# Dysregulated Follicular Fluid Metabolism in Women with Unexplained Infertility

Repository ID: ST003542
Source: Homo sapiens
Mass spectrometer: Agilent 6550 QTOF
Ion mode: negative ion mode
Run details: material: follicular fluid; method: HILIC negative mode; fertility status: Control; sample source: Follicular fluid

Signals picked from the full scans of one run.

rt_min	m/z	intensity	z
2.13	729.015	1.6e3	-
2.13	886.519	1.6e3	2
2.19	888.527	1.4e3	2
2.32	808.557	1.8e3	-
2.32	781.553	1.6e3	-
2.32	799.548	1.5e3	-
2.32	782.557	1.3e3	-
2.47	581.511	1.3e3	-
2.47	443.306	1.3e3	-
2.53	604.297	1.6e3	-
2.53	862.636	1.5e3	-
2.53	718.527	1.4e3	-
2.53	860.623	1.2e3	-
2.53	563.491	1.1e3	-
2.59	399.213	2.0e3	-
2.59	375.283	1.9e3	-
2.59	552.300	1.7e3	-
2.59	609.421	1.4e3	-
2.59	469.376	1.3e3	-
2.69	598.460	1.7e3	-
2.69	357.215	1.4e3	-
2.69	441.190	1.3e3	-
2.69	636.251	1.1e3	-
2.69	587.424	1.1e3	-
2.69	479.400	1.0e3	-
2.75	293.049	1.7e3	-
2.75	494.318	1.4e3	-
2.75	611.432	1.3e3	-
2.75	426.359	1.3e3	-
2.75	478.389	1.1e3	-
2.75	791.017	1.1e3	-
2.75	807.022	8.8e2	-
2.83	435.339	1.6e3	-
2.83	886.481	1.5e3	-
2.83	590.441	1.5e3	-
2.83	489.271	1.1e3	-
2.88	478.286	2.0e3	-
2.88	444.276	1.5e3	-
2.88	566.441	1.4e3	-
2.88	572.432	1.4e3	-
